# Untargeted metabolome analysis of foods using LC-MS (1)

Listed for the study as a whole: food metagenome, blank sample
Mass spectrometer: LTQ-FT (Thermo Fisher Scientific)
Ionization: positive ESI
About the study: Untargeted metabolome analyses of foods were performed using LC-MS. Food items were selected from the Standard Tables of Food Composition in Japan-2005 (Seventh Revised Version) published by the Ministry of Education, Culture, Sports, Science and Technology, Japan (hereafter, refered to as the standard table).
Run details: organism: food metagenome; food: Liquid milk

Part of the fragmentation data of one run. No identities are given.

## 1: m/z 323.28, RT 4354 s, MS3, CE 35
+++, >33%: 182.949	305.274
++, 8-33%: 95.031	149.495	200.930	205.275	222.804	247.040	277.042	287.259

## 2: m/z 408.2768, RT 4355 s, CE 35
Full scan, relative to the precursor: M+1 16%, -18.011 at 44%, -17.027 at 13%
+++, >33%: 286.349	289.159	323.145	388.142	390.268	399.137
++, 8-33%: 337.349	354.871	358.720	373.280

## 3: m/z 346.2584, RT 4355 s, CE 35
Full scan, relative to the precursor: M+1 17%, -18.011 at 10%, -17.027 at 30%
+++, >33%: 235.117	241.034	271.187	293.265	297.224	314.969	328.134	329.265
++, 8-33%: 211.166	226.910

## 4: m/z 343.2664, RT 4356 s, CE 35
+++, >33%: 325.326
+, <8%: 273.343	301.888

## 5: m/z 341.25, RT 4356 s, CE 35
+++, >33%: 323.329
++, 8-33%: 299.261
+, <8%: 134.819	146.966	148.954	154.973	165.091	185.172	216.864	295.268

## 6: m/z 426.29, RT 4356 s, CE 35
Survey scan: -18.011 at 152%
+++, >33%: 285.915	363.393	379.919	408.227
++, 8-33%: 203.182	261.305	335.169	383.987	391.189	411.221

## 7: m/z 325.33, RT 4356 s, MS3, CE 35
+++, >33%: 307.232
++, 8-33%: 99.862	135.080	142.782	229.118	247.427	309.372
+, <8%: 148.735	209.012	243.028

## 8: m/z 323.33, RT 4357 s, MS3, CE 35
+++, >33%: 93.033	148.972	158.358	168.955	185.011	197.242	249.244	305.357
++, 8-33%: 94.976	221.258

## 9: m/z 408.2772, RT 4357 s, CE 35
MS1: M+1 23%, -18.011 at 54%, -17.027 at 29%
+++, >33%: 209.174	355.323	372.934	391.483
++, 8-33%: 129.167	201.133	337.367	368.786

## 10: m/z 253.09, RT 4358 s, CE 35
+++, >33%: 150.918	235.294
++, 8-33%: 89.109	142.887	154.974	161.154	178.921	210.244	225.166	232.278

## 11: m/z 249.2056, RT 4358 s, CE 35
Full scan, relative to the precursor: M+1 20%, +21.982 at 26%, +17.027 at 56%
+++, >33%: 172.956
++, 8-33%: 114.885	175.083	181.015	191.086
+, <8%: 116.934	146.966	159.102	163.097	189.196

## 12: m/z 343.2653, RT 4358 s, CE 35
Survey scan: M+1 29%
+++, >33%: 325.325
++, 8-33%: 307.227
+, <8%: 162.992	180.970	296.963	298.302

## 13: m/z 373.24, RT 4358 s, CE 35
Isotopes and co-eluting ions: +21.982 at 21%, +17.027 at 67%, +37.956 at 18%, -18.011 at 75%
+++, >33%: 269.009	281.307	296.342	329.173	337.079	338.204	354.912
++, 8-33%: 184.999	203.144	265.261

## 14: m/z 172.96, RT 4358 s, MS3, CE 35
+++, >33%: 114.836	116.987
++, 8-33%: 58.889

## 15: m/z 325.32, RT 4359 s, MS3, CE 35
+++, >33%: 307.278
++, 8-33%: 111.053	128.958	131.011	168.869	189.215	211.124	225.202	247.314	279.400

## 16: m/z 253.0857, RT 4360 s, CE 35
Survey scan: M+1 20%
+++, >33%: 151.030	235.158
++, 8-33%: 127.145	151.982	166.133	177.040	183.126	197.147	225.272	238.148

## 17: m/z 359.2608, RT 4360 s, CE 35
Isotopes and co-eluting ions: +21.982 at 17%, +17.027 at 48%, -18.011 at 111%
+++, >33%: 341.226
++, 8-33%: 180.218	264.996	310.120
+, <8%: 193.171	247.215	257.322	313.225	323.384	342.194

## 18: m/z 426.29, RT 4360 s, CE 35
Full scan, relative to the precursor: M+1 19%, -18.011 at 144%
+++, >33%: 390.807	408.382

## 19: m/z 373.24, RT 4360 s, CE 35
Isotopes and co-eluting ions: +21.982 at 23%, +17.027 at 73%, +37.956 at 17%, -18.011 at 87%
+++, >33%: 279.106	355.256
++, 8-33%: 203.233	211.011	239.164	275.808	281.085	293.166	337.270
+, <8%: 173.107

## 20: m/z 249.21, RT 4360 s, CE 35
+++, >33%: 173.001
++, 8-33%: 116.925	175.070	231.037
+, <8%: 100.951	135.113	161.161	192.972

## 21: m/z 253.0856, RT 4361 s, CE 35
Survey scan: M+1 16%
+++, >33%: 151.043	235.221	238.034
++, 8-33%: 129.053	137.095	195.015	225.167
+, <8%: 169.082	174.988	234.085

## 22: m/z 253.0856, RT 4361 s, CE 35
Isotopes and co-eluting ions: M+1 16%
+++, >33%: 152.087	211.010	236.250
++, 8-33%: 129.003	212.900
+, <8%: 155.905	171.182

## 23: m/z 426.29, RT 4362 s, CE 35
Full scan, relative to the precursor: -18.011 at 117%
+++, >33%: 340.079	373.413	377.144
++, 8-33%: 408.750

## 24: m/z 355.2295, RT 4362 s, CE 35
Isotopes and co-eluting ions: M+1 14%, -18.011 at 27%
+++, >33%: 337.269
++, 8-33%: 261.306	313.906	325.265
+, <8%: 189.048	207.218	223.039	229.056	267.227	319.083

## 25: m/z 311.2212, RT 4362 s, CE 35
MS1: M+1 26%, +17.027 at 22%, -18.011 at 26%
+++, >33%: 293.196
++, 8-33%: 275.310
+, <8%: 169.103	173.057	185.027	201.222	208.893	237.075	251.189	279.248

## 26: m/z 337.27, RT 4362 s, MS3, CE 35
+++, >33%: 145.030	147.100	209.096	236.995	301.467	309.405	319.328
++, 8-33%: 225.243	243.363	255.036

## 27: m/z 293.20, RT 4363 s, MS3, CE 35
+++, >33%: 275.157
++, 8-33%: 94.645	109.183	152.738	187.236	209.212	235.557	237.460	247.204
+, <8%: 221.274

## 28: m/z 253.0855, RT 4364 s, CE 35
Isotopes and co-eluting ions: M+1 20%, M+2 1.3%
+++, >33%: 151.064	151.979	236.246	239.264
++, 8-33%: 129.087	147.030	152.833	219.138	225.167	226.111

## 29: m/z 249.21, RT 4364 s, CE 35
+++, >33%: 172.963
++, 8-33%: 114.855	133.079	174.190	231.119
+, <8%: 100.854	116.989	175.077	221.058	221.996

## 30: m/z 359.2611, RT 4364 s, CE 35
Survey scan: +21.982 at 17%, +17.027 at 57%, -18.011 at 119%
+++, >33%: 341.386
++, 8-33%: 265.146	323.399
+, <8%: 106.897	134.961	179.010	237.151	292.197	313.129	321.805

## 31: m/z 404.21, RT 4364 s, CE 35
+++, >33%: 337.234	355.226	387.170
++, 8-33%: 326.393
+, <8%: 163.026	177.096	209.022	216.954	275.198	373.237

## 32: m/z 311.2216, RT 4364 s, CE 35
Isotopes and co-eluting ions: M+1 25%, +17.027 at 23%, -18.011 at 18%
+++, >33%: 293.176
+, <8%: 133.135	205.258	207.083	209.256	224.943	232.970	265.208

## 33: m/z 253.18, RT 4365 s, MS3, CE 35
+++, >33%: 151.086
++, 8-33%: 95.064	129.009	152.921
+, <8%: 225.178

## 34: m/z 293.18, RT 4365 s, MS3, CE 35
+++, >33%: 275.258
++, 8-33%: 161.168	169.190	171.143	209.372	219.313	221.035	249.142	250.965	263.488

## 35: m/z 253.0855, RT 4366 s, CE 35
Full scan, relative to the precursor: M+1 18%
+++, >33%: 151.050	152.063
++, 8-33%: 129.032	180.065	198.140	225.273	238.272	238.986
+, <8%: 185.058	226.206

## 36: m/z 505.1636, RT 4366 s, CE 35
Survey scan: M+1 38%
+++, >33%: 253.129	377.516
++, 8-33%: 418.226	485.994

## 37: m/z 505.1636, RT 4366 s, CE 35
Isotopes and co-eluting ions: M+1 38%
+++, >33%: 253.222	399.745	496.592
++, 8-33%: 254.085	365.256	436.303	465.278

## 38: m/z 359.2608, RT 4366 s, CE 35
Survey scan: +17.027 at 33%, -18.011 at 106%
+++, >33%: 341.325
++, 8-33%: 122.868	251.272	286.065	335.696	340.299
+, <8%: 162.175	273.155	323.211	338.262

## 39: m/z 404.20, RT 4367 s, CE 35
+++, >33%: 337.334	353.083	355.167	387.090
++, 8-33%: 201.105	221.121	314.138	373.197	395.282
+, <8%: 386.024

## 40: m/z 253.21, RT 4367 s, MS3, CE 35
+++, >33%: 150.997
++, 8-33%: 155.384	184.928	191.508	225.381
+, <8%: 80.903	102.921	106.688	197.211

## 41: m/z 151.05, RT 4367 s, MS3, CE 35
+++, >33%: 95.208	122.991

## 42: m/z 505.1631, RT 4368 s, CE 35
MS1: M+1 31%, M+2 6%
+++, >33%: 253.099
++, 8-33%: 339.393	343.030	391.108	486.201	486.882	496.198
+, <8%: 328.841	336.316	455.988

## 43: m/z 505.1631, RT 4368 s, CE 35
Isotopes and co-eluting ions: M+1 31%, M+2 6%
+++, >33%: 254.316	351.662	418.230	447.388	467.521
++, 8-33%: 199.140	459.973

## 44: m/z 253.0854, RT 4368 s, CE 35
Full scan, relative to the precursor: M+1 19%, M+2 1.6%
+++, >33%: 152.042	237.127
++, 8-33%: 130.076	144.942	151.069	152.820	183.133	186.228	239.051
+, <8%: 108.121

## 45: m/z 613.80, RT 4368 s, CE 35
+++, >33%: 516.923	578.555
++, 8-33%: 264.080

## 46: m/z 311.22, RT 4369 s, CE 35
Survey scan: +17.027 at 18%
+++, >33%: 293.195
++, 8-33%: 275.276
+, <8%: 128.863	155.120	186.962	202.880	211.207	233.005	268.150	287.776

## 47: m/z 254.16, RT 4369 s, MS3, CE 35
+++, >33%: 151.320	179.222

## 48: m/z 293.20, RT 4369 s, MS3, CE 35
+++, >33%: 169.031	235.117	257.207	275.366
++, 8-33%: 134.970	137.137	164.986	208.973	217.056	265.461

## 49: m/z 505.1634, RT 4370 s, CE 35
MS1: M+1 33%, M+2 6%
+++, >33%: 253.203
++, 8-33%: 454.865	486.257	487.454
+, <8%: 262.197	312.893	403.891	423.483	461.783	469.104

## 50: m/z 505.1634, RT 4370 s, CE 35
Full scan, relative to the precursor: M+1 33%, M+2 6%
+++, >33%: 253.209	254.179
++, 8-33%: 219.230	324.882	342.962	469.031	470.465	490.166	496.766
+, <8%: 487.680

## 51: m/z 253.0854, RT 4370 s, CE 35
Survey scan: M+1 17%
+++, >33%: 152.073	153.046	237.282
++, 8-33%: 129.988	149.122	183.214	197.120	197.932	199.158	219.149

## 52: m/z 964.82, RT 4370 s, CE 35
+++, >33%: 469.175

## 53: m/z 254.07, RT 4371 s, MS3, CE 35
+++, >33%: 151.053	152.092	180.303	226.495	239.209
++, 8-33%: 166.049	170.355	182.101	197.086

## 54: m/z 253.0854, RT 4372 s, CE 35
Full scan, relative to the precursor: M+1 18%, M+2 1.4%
+++, >33%: 150.942	151.894	153.022	237.210
++, 8-33%: 130.029	194.847	197.972	226.032	239.068	239.937

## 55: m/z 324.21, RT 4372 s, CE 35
+++, >33%: 268.233

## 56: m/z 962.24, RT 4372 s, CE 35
+++, >33%: 286.142	391.754

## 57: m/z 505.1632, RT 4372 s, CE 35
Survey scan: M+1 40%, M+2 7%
+++, >33%: 253.322

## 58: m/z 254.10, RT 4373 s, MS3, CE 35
+++, >33%: 150.911	239.199

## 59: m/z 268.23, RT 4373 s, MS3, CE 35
+++, >33%: 212.080
+, <8%: 252.077

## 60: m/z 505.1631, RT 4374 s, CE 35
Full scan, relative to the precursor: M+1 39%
+++, >33%: 489.518
++, 8-33%: 263.416	307.255	344.567	347.359
